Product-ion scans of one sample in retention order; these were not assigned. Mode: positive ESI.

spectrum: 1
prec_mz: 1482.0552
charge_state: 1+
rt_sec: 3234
mass_to_charge: [720.6348, 721.5975, 722.6772, 723.6470, 758.8815, 759.6654, 760.6442, 761.6288, 766.7227, 773.6486]
I: [26, 81, 75, 34, 50, 98, 100, 41, 17, 15]

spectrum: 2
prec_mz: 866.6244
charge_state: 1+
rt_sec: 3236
mass_to_charge: [431.3040, 649.4453, 682.7109, 684.4777, 780.5807, 791.5337, 807.7385, 808.7227, 821.4735, 849.6819]
I: [43, 25, 31, 45, 30, 24, 75, 100, 26, 74]

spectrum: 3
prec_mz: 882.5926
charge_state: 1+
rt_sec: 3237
mass_to_charge: [104.1056, 124.9977, 163.0113, 184.0702, 261.1804, 308.0008, 308.0609, 443.2441, 478.3266, 502.3217]
I: [11, 9, 4, 100, 6, 11, 7, 3, 5, 8]

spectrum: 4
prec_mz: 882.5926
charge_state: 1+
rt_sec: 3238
mass_to_charge: [184.0948, 308.1100, 502.3884, 504.4764, 602.3696, 626.4205, 795.7916, 822.6096, 823.7377, 826.5410]
I: [9, 5, 23, 8, 5, 9, 5, 100, 5, 6]

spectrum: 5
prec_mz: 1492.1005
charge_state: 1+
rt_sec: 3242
mass_to_charge: [732.6366, 733.6154, 734.6017, 746.6693, 747.6774, 758.6003, 759.6290, 760.6196, 772.5938, 773.6212]
I: [85, 91, 14, 12, 12, 93, 100, 18, 12, 16]

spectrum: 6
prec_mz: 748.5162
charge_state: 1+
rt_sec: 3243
mass_to_charge: [184.0030, 359.2091, 388.2377, 390.2373, 563.5499, 624.5135, 730.5251]
I: [19, 25, 7, 100, 12, 3, 17]

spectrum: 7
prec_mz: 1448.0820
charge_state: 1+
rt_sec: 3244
mass_to_charge: [690.5942, 704.6703, 758.6255, 772.6252, 873.6654, 941.6785, 1389.1516]
I: [85, 10, 100, 13, 4, 10, 5]

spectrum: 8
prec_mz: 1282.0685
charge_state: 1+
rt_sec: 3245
mass_to_charge: [476.6583, 573.2100, 601.1026, 680.3498, 773.0623, 801.1149, 1217.9910, 1221.8718, 1263.2683, 1265.0913]
I: [6, 26, 61, 10, 31, 100, 6, 12, 8, 69]

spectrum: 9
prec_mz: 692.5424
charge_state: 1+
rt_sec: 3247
mass_to_charge: [184.0749, 355.2657, 427.3416, 450.7403, 455.3849, 547.8192, 650.0609, 673.5375, 674.5167, 675.5319]
I: [100, 12, 9, 23, 8, 10, 29, 32, 19, 14]

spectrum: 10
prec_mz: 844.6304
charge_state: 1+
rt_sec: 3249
mass_to_charge: [184.0338, 185.0681, 186.1341, 659.7307, 661.4249, 746.6776, 785.6646, 786.7455, 826.7068, 835.3009]
I: [96, 32, 17, 100, 8, 8, 9, 30, 41, 7]

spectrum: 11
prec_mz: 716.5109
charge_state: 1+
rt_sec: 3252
mass_to_charge: [184.0671, 487.4919, 575.5424, 576.4631, 656.5503, 670.0054, 711.5491]
I: [100, 10, 66, 6, 6, 12, 8]

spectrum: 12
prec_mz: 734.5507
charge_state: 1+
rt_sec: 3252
mass_to_charge: [184.0188, 185.0806, 186.0880, 690.5588, 705.7938]
I: [100, 35, 9, 3, 6]

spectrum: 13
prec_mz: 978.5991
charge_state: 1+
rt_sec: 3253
mass_to_charge: [505.4194, 575.3722, 631.7244, 721.6885, 784.6766, 932.7815, 940.6616, 947.1678, 960.8834, 961.6757]
I: [23, 22, 44, 37, 100, 19, 30, 43, 46, 32]

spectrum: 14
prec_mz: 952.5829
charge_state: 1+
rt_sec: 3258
mass_to_charge: [595.2728, 683.3463, 740.1335, 758.6854, 785.0068, 813.8663, 831.7476, 924.4675, 933.7880, 934.8518]
I: [47, 63, 55, 62, 50, 48, 47, 50, 96, 100]

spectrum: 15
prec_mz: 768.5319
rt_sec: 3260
mass_to_charge: [184.0964, 429.1992, 504.5119, 528.6696, 563.6814, 628.5573, 670.3304, 698.7948, 709.6436, 712.6570]
I: [97, 11, 11, 10, 11, 11, 15, 8, 100, 11]

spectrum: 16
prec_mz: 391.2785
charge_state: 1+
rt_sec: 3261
mass_to_charge: [149.0108, 180.1243, 181.0973, 279.1736, 293.2337, 349.1956, 355.6782, 373.3656, 376.1304, 382.2973]
I: [16, 17, 13, 24, 100, 11, 10, 15, 10, 26]

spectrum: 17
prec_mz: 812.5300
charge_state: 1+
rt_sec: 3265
mass_to_charge: [95.0842, 110.0195, 120.9642, 124.9978, 146.9793, 184.0701, 185.0738, 186.0749, 207.9947, 605.5394]
I: [6, 4, 21, 5, 6, 100, 8, 4, 64, 9]

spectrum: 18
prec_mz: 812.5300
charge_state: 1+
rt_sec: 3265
mass_to_charge: [184.0350, 208.0282, 312.3611, 510.5769, 605.7286, 627.5804, 671.8647, 714.7114, 753.5624, 783.3881]
I: [39, 36, 14, 18, 17, 24, 54, 33, 100, 16]

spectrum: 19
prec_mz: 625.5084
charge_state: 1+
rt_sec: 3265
mass_to_charge: [91.0530, 93.0686, 95.0843, 105.0684, 109.0997, 119.0839, 121.0994, 133.0992, 135.1148, 339.2843]
I: [37, 32, 65, 31, 35, 42, 44, 31, 30, 100]

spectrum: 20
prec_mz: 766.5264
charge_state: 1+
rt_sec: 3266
mass_to_charge: [95.0842, 119.0838, 121.0993, 133.0991, 184.0702, 203.1761, 265.2483, 330.2739, 339.2840, 625.5087]
I: [15, 13, 12, 9, 41, 17, 14, 10, 94, 100]

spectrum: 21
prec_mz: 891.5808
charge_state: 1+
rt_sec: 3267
mass_to_charge: [491.5405, 607.5260, 631.7540, 687.6165, 707.4901, 708.7264, 832.6334, 833.6589, 835.4139, 873.5405]
I: [23, 18, 49, 20, 25, 28, 100, 19, 19, 45]

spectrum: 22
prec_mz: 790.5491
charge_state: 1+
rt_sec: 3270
mass_to_charge: [184.0170, 480.4572, 550.4103, 605.5651, 649.5909, 731.6814, 747.5018]
I: [100, 5, 20, 43, 15, 4, 12]

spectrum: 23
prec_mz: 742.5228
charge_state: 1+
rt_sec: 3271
mass_to_charge: [155.0148, 184.0848, 383.3900, 460.0894, 479.5600, 601.6366, 645.5931, 683.6396, 684.6086, 724.7321]
I: [4, 100, 3, 3, 6, 15, 8, 10, 8, 4]

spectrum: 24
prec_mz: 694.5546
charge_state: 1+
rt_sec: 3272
mass_to_charge: [124.9979, 184.0703, 185.0740, 186.0747]
I: [5, 100, 26, 11]

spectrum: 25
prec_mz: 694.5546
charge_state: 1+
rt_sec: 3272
mass_to_charge: [184.0288, 185.0496, 186.0745, 495.8063, 557.9327, 571.1559, 651.4504, 676.7752]
I: [100, 29, 17, 3, 4, 5, 3, 3]

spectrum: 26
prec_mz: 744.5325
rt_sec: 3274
mass_to_charge: [184.0128, 185.0301, 601.6189, 602.5698, 603.5754, 684.6370]
I: [56, 7, 7, 19, 100, 5]

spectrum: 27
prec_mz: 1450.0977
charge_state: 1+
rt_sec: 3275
mass_to_charge: [690.5839, 691.6156, 692.6029, 706.5889, 758.5893, 759.5865, 760.5945, 772.5980, 941.6561, 1391.1284]
I: [22, 23, 100, 12, 94, 29, 9, 20, 12, 7]

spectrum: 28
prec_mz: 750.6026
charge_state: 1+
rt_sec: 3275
mass_to_charge: [97.0997, 184.0703, 185.0739, 186.0746, 187.0786]
I: [5, 100, 31, 29, 6]

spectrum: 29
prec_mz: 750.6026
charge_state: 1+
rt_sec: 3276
mass_to_charge: [184.1193, 185.1518, 186.1291, 558.4382, 625.6711, 651.5121, 652.5735, 691.9590, 720.8584, 732.9377]
I: [100, 93, 23, 24, 22, 23, 26, 23, 26, 20]

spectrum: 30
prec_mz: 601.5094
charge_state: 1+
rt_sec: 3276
mass_to_charge: [93.0687, 95.0843, 97.0999, 107.0841, 109.0997, 121.0995, 123.1152, 133.0993, 135.1149, 149.1303]
I: [31, 100, 27, 28, 58, 48, 31, 15, 38, 18]

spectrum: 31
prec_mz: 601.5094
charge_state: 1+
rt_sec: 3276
mass_to_charge: [163.1242, 245.2487, 247.1947, 263.1570, 265.2207, 319.3246, 320.3640, 321.3350, 509.4820, 527.5441]
I: [20, 21, 31, 77, 98, 100, 19, 27, 20, 29]

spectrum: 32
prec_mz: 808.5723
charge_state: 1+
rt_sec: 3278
mass_to_charge: [183.9848, 264.3304, 628.6469, 630.7655, 646.6448, 749.5813]
I: [29, 5, 100, 11, 39, 10]

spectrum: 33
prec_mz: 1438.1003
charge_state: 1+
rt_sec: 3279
mass_to_charge: [690.5994, 691.6239, 692.6011, 693.4593, 706.6281, 746.5882, 747.5957, 760.6207, 929.7524, 1379.0908]
I: [9, 10, 100, 3, 12, 81, 13, 16, 12, 6]

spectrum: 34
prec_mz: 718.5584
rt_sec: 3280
mass_to_charge: [184.0577, 185.2217, 253.0085, 489.2721, 505.6160, 517.9688, 594.3683, 658.6748, 674.5902, 694.2842]
I: [100, 6, 7, 16, 16, 9, 7, 15, 8, 12]

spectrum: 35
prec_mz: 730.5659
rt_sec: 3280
mass_to_charge: [184.0445, 185.8028, 219.1908, 277.1162, 490.3838, 512.1584, 555.4150, 606.4236, 669.5944, 670.6249]
I: [100, 6, 5, 4, 4, 5, 7, 5, 5, 4]

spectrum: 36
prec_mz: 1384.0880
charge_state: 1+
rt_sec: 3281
mass_to_charge: [690.6608, 691.8516, 692.6224, 693.5886, 706.6115, 875.7291, 1325.2123]
I: [5, 9, 100, 11, 15, 8, 3]

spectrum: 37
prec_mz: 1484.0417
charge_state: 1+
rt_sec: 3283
mass_to_charge: [601.5325, 692.5830, 693.5990, 742.5465, 790.6037, 791.6275, 792.6492]
I: [100, 14, 11, 85, 8, 15, 9]

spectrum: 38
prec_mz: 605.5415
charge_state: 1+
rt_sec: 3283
mass_to_charge: [95.0843, 97.0999, 109.0997, 111.1153, 121.0994, 123.1151, 135.1148, 149.1301, 265.2486, 605.5410]
I: [100, 48, 71, 29, 41, 33, 39, 20, 30, 97]

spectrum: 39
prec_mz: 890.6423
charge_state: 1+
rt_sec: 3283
mass_to_charge: [548.5548, 566.6397, 707.5721, 728.7227, 831.6127, 835.6136, 872.6725, 873.6980]
I: [26, 8, 7, 3, 17, 10, 100, 3]

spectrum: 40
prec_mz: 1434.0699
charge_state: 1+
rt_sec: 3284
mass_to_charge: [692.6195, 706.6090, 716.6733, 717.7365, 718.7017, 731.6302, 741.9446, 742.7112, 756.7832, 925.6953]
I: [79, 14, 29, 37, 14, 8, 9, 100, 11, 8]

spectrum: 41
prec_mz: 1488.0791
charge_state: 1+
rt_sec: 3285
mass_to_charge: [703.6532, 704.6274, 730.5006, 742.6191, 746.6753, 758.6658, 772.7068, 784.6005, 967.7467, 968.7758]
I: [23, 54, 32, 100, 65, 37, 24, 57, 41, 22]

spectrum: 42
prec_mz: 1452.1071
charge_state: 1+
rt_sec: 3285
mass_to_charge: [692.6438, 693.6151, 694.6221, 706.6660, 758.6339, 759.6324, 760.6436, 772.6530, 773.6226, 942.6864]
I: [95, 100, 18, 14, 60, 82, 27, 14, 17, 12]

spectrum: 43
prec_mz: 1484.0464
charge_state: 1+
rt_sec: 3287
mass_to_charge: [601.6365, 602.5551, 603.5911, 692.6089, 693.5675, 742.5198, 743.5839, 744.6543, 792.6665, 793.6465]
I: [60, 100, 42, 33, 46, 49, 76, 48, 70, 44]

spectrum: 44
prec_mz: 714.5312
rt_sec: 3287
mass_to_charge: [146.9797, 184.0705, 509.4855, 531.4669, 655.4576, 714.5306]
I: [24, 15, 39, 11, 100, 29]

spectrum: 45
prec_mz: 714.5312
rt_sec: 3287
mass_to_charge: [602.2801, 654.5247, 655.5258]
I: [4, 18, 100]

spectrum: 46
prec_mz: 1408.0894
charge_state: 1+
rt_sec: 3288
mass_to_charge: [690.7162, 691.8599, 692.6565, 706.6429, 716.6299, 717.6588, 730.6315, 875.6798, 899.6907, 1349.1907]
I: [4, 6, 100, 11, 70, 4, 12, 6, 11, 5]

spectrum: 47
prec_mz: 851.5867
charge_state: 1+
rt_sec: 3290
mass_to_charge: [569.4408, 667.3704, 668.4980, 764.5687, 791.4824, 793.5874, 805.4994, 808.4818, 809.6495, 813.6896]
I: [25, 31, 22, 36, 44, 24, 22, 100, 25, 29]

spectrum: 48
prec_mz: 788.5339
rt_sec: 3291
mass_to_charge: [184.1216, 185.0992, 480.5486, 527.5289, 647.5525, 691.4221, 729.6036, 745.5977, 747.0186, 770.7463]
I: [48, 15, 9, 8, 83, 9, 100, 76, 10, 17]

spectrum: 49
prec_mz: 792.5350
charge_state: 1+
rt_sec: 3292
mass_to_charge: [184.0405, 606.6831, 607.5855, 651.5903]
I: [48, 3, 15, 100]

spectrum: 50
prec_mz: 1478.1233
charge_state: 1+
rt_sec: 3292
mass_to_charge: [692.6333, 693.6476, 694.6484, 706.6505, 784.6586, 785.6522, 786.6545, 798.7010, 799.6824, 968.7063]
I: [100, 98, 17, 12, 67, 89, 21, 13, 18, 13]

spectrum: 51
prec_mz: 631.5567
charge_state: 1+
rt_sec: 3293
mass_to_charge: [93.0686, 95.0842, 97.0998, 109.0996, 111.1152, 121.0993, 123.1151, 135.1147, 341.3000, 631.5550]
I: [17, 100, 31, 71, 15, 29, 33, 21, 74, 44]

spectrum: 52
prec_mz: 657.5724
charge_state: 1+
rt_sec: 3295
mass_to_charge: [93.0686, 95.0842, 97.0998, 105.0684, 107.0840, 109.0996, 121.0993, 123.1150, 135.1147, 657.5706]
I: [49, 71, 24, 18, 34, 50, 38, 27, 27, 100]

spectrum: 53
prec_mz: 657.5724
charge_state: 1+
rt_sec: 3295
mass_to_charge: [205.1526, 267.2748, 299.2155, 317.2437, 341.2922, 345.2869, 373.3151, 511.6837, 565.5061, 583.5834]
I: [22, 14, 44, 14, 52, 10, 100, 11, 9, 13]

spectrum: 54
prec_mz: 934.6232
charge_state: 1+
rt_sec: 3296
mass_to_charge: [390.1357, 426.0287, 767.4658, 772.7159, 874.7084, 875.8127, 878.6018, 879.6300, 898.6316, 916.9585]
I: [27, 66, 31, 49, 35, 46, 55, 100, 37, 32]

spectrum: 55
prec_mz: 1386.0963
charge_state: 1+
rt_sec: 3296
mass_to_charge: [692.5737, 693.5740, 694.5966, 706.5964, 707.5820, 708.6267, 875.6823, 876.6366, 1326.0183, 1327.0815]
I: [73, 100, 27, 12, 15, 5, 5, 8, 4, 3]

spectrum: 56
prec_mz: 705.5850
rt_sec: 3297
mass_to_charge: [184.0492, 185.0154, 327.2764, 449.4253, 463.3292, 559.7700, 563.5110, 581.5675, 687.5708, 688.3632]
I: [100, 8, 8, 6, 7, 13, 7, 21, 21, 6]

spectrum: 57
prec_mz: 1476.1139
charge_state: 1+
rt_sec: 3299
mass_to_charge: [692.6075, 706.7174, 716.6212, 717.5969, 718.6139, 758.7421, 759.6343, 784.5959, 798.6573, 967.7125]
I: [100, 10, 9, 8, 9, 14, 11, 86, 16, 12]

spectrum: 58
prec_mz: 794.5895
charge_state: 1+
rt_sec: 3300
mass_to_charge: [183.9953, 184.9855, 185.9820, 611.5133, 653.5832, 735.5098]
I: [70, 23, 6, 18, 10, 100]

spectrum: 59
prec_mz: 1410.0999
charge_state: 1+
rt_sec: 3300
mass_to_charge: [692.6193, 693.6039, 694.5784, 706.6310, 707.7004, 716.6406, 717.6036, 718.6108, 731.6292, 732.6436]
I: [100, 58, 10, 13, 7, 31, 45, 59, 9, 11]

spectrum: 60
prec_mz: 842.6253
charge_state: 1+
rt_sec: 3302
mass_to_charge: [183.9753, 310.2400, 462.5037, 490.5372, 537.5397, 656.6807, 657.6544, 701.6678, 783.5797, 824.5175]
I: [87, 8, 22, 22, 8, 26, 100, 15, 43, 14]

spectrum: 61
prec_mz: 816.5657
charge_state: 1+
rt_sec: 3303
mass_to_charge: [184.0014, 352.4365, 550.4283, 756.6078, 757.5922, 798.7760]
I: [100, 5, 10, 4, 19, 6]

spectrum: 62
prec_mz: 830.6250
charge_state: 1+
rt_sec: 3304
mass_to_charge: [183.9981, 519.3324, 520.2316, 534.2930, 535.3553, 549.6823, 591.3936, 647.5638, 707.6328, 771.5815]
I: [20, 27, 49, 47, 40, 17, 25, 59, 26, 100]

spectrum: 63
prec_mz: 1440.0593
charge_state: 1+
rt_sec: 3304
mass_to_charge: [692.5927, 693.6193, 694.6200, 707.7259, 746.5967, 747.6034, 748.6415, 760.6870, 761.7184, 930.7007]
I: [88, 100, 21, 15, 51, 73, 21, 11, 13, 16]

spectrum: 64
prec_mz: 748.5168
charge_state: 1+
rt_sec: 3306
mass_to_charge: [364.3090, 385.3109, 607.5715, 730.6245]
I: [100, 39, 4, 13]

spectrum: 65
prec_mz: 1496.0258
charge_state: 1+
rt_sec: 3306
mass_to_charge: [364.2204, 365.2677, 385.2854, 607.6265, 730.6422, 748.5150, 749.5123, 792.7811, 970.9625, 971.9177]
I: [27, 9, 13, 11, 8, 100, 80, 16, 11, 21]

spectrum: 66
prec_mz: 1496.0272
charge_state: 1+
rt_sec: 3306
mass_to_charge: [157.0853, 184.0702, 385.2766, 572.1108, 606.5157, 729.9265, 732.7505, 1025.3000, 1263.0344, 1298.5551]
I: [5, 100, 6, 5, 7, 6, 6, 6, 16, 13]

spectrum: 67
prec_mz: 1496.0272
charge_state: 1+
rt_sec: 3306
mass_to_charge: [364.2249, 385.2656, 607.6682, 730.6157, 747.5017, 748.5740, 792.7075, 970.8630]
I: [15, 11, 9, 6, 5, 100, 5, 11]

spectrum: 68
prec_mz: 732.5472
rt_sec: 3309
mass_to_charge: [184.0835, 185.1613, 266.2284, 269.2721, 492.7507]
I: [100, 5, 16, 3, 4]

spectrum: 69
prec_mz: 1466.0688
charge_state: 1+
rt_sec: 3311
mass_to_charge: [692.6029, 693.6259, 718.6685, 719.6414, 720.6229, 746.6497, 747.6176, 772.6619, 773.6528, 774.7195]
I: [97, 100, 72, 70, 19, 49, 55, 70, 77, 22]

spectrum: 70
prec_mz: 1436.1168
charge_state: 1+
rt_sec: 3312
mass_to_charge: [693.7179, 716.6034, 717.6503, 718.6392, 719.6486, 720.6035, 732.6390, 743.6128, 901.7635, 1377.2501]
I: [4, 12, 14, 100, 25, 5, 14, 3, 8, 3]

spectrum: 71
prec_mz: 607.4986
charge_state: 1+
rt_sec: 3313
mass_to_charge: [93.0686, 95.0842, 96.0875, 97.0998, 107.0840, 109.0997, 121.0992, 123.1150, 135.1149, 279.2639]
I: [44, 100, 22, 49, 23, 53, 43, 31, 37, 87]

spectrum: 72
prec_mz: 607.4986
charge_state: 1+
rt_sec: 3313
mass_to_charge: [135.1346, 261.3108, 265.2250, 266.2115, 267.2723, 268.2408, 279.2413, 323.2778, 533.5472, 589.5347]
I: [6, 8, 18, 28, 19, 7, 100, 6, 7, 15]

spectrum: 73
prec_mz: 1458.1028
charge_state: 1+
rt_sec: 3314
mass_to_charge: [692.5760, 706.5939, 716.5723, 742.7339, 766.5941, 767.5228, 780.6942, 875.6989, 949.7239, 1399.2269]
I: [100, 12, 9, 9, 82, 5, 15, 5, 11, 5]

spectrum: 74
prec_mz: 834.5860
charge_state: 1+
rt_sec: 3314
mass_to_charge: [183.9632, 651.6022, 654.1823, 654.8223, 655.8747, 724.6416, 747.5247, 775.6307, 791.8472]
I: [100, 10, 3, 3, 3, 3, 4, 8, 5]

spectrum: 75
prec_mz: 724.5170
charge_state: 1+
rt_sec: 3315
mass_to_charge: [95.0843, 107.0841, 109.0997, 121.0994, 129.0528, 133.0992, 266.2803, 335.2532, 361.2687, 364.2560]
I: [12, 9, 9, 13, 11, 9, 16, 10, 100, 30]

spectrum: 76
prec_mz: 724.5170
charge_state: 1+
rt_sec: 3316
mass_to_charge: [362.4099, 472.4543, 514.6592, 517.6510, 532.5037, 595.5427, 600.7020, 626.4320, 695.8632, 705.7245]
I: [54, 77, 47, 35, 28, 49, 100, 93, 36, 52]

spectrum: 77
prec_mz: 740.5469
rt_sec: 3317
mass_to_charge: [146.9796, 184.0705, 535.5006, 557.4818, 599.4938, 680.4562, 681.4724, 740.5449]
I: [24, 16, 33, 15, 4, 3, 100, 29]

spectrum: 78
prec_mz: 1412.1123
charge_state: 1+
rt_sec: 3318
mass_to_charge: [692.6316, 693.5963, 694.5864, 706.6531, 707.6289, 718.6143, 719.6155, 720.6058, 732.5930, 733.6426]
I: [94, 92, 20, 12, 15, 89, 100, 24, 14, 17]

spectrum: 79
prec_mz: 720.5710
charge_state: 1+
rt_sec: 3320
mass_to_charge: [184.0298, 185.0322, 186.0565]
I: [100, 28, 12]

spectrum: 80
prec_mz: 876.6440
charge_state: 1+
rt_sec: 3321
mass_to_charge: [309.2889, 476.4336, 504.4797, 551.3508, 592.1864, 605.6726, 753.1455, 766.7288, 817.5753, 858.5874]
I: [100, 45, 40, 41, 71, 57, 50, 43, 42, 88]

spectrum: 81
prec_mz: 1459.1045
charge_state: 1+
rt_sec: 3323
mass_to_charge: [692.6316, 693.6266, 718.6287, 732.6749, 742.6093, 743.8154, 756.6957, 766.6019, 767.5929, 768.6449]
I: [45, 41, 100, 13, 80, 10, 16, 27, 38, 16]

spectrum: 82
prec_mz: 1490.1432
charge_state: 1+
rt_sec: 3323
mass_to_charge: [716.6019, 717.8214, 718.6425, 732.6694, 770.6650, 772.6107, 773.6024, 786.6744, 941.7352, 955.6490]
I: [6, 11, 100, 10, 6, 82, 11, 16, 6, 11]

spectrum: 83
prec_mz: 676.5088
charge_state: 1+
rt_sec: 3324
mass_to_charge: [95.0842, 97.0997, 121.0992, 135.1145, 184.0704, 266.2799, 267.2835, 311.2533, 312.2560, 313.2586]
I: [15, 16, 19, 18, 25, 26, 32, 71, 100, 62]

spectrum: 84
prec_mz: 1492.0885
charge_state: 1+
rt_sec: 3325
mass_to_charge: [718.6376, 719.6233, 720.6799, 733.6346, 772.6693, 773.6694, 774.6553, 786.6477, 787.6714, 956.6842]
I: [92, 100, 15, 13, 54, 68, 19, 12, 16, 13]

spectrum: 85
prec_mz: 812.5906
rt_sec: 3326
mass_to_charge: [184.0229, 185.1193, 186.0006, 207.9295, 605.7107, 627.5809, 714.6703, 725.6125, 753.5527, 795.0345]
I: [100, 22, 8, 28, 23, 58, 18, 31, 11, 5]

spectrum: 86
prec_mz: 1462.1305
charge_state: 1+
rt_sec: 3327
mass_to_charge: [718.6425, 719.6214, 720.6039, 732.6453, 733.7277, 742.6368, 743.6454, 744.6366, 757.6630, 758.6761]
I: [100, 67, 11, 12, 8, 40, 44, 57, 9, 8]

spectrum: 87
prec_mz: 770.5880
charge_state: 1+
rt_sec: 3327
mass_to_charge: [184.0118, 185.0060, 186.0253, 386.2874, 505.3315, 629.6300, 647.5974, 711.5865, 727.5361, 728.3704]
I: [100, 24, 10, 9, 6, 16, 12, 6, 90, 3]

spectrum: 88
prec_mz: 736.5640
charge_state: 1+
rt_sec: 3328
mass_to_charge: [184.0220, 185.0797, 186.0878, 500.2968, 533.7183, 552.6020, 611.4797, 612.6514, 680.8494, 715.1832]
I: [100, 34, 17, 4, 5, 3, 3, 26, 4, 4]

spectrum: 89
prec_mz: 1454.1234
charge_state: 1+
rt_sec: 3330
mass_to_charge: [718.6442, 719.6041, 720.5837, 732.6321, 733.7399, 734.6072, 735.5879, 736.5789, 749.6521, 918.6473]
I: [83, 100, 25, 11, 14, 56, 63, 15, 13, 9]

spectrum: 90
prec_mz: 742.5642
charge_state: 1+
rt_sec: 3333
mass_to_charge: [183.9745, 502.3453, 536.5604, 558.6078, 601.6707, 681.6030, 682.5518, 683.6007]
I: [100, 16, 3, 3, 3, 11, 93, 17]

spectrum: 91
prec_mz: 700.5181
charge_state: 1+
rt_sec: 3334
mass_to_charge: [390.3662, 504.6060, 574.6908, 576.4595, 657.6826]
I: [100, 17, 63, 46, 32]

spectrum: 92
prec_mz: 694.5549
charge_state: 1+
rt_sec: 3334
mass_to_charge: [124.9979, 184.0703, 185.0740, 186.0747]
I: [5, 100, 27, 13]

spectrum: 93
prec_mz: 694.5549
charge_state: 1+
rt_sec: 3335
mass_to_charge: [184.1325, 273.0939, 328.3254, 355.1989, 371.8684, 373.2149, 374.2306, 564.7183, 570.7067]
I: [15, 3, 6, 6, 7, 20, 19, 8, 100]

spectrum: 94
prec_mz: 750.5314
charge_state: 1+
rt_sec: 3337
mass_to_charge: [91.0529, 93.0686, 95.0842, 121.0994, 184.0703, 354.2737, 361.2683, 386.2714, 387.2789, 609.5137]
I: [41, 43, 50, 40, 100, 60, 99, 54, 53, 84]

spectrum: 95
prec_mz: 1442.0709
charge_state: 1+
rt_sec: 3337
mass_to_charge: [124.9979, 170.7911, 184.0703, 185.0742, 186.0740, 605.5282, 925.8530, 946.7052, 1263.0671, 1297.4143]
I: [8, 4, 100, 12, 6, 4, 4, 4, 13, 8]

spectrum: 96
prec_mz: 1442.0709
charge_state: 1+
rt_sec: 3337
mass_to_charge: [706.6364, 707.6882, 708.5707, 720.6089, 722.8009, 734.7189, 735.7065, 736.5806, 748.7343, 749.8080]
I: [78, 100, 26, 29, 21, 51, 56, 28, 26, 20]

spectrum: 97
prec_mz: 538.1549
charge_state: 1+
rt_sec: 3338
mass_to_charge: [149.0426, 151.0392, 281.0468, 282.0472, 283.0439, 299.0571, 300.0576, 301.0546, 346.9688, 417.0283]
I: [100, 30, 68, 32, 79, 85, 37, 97, 40, 60]

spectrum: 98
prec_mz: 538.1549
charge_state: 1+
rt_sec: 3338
mass_to_charge: [281.1388, 282.1118, 283.0777, 505.2369, 520.0486, 521.2026]
I: [9, 7, 15, 41, 3, 100]

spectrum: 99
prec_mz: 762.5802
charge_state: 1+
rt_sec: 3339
mass_to_charge: [184.0316, 185.0188, 186.0530]
I: [100, 28, 10]

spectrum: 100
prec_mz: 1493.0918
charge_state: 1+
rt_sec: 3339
mass_to_charge: [734.5792, 735.5610, 748.6078, 759.7745, 760.6101, 761.5845, 774.6541, 917.6418, 943.6167, 1435.2053]
I: [95, 5, 15, 5, 100, 4, 14, 7, 6, 6]

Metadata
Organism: Homo sapiens
Instrument: LTQ Orbitrap Velos
Study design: Human Calu-3 lung cells were infected with pandemic H1N1 influenza virus (Cal04) or mock-infected, and lipids were profiled over a time course. Five biological replicates per condition and time point were collected.
Method: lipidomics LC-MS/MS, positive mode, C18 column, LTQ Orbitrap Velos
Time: 48 h
Strain: Calu-3
Treatment: pandemic H1N1 influenza virus (Cal04)
Material: cultured lung cells, lipid extract
Extract: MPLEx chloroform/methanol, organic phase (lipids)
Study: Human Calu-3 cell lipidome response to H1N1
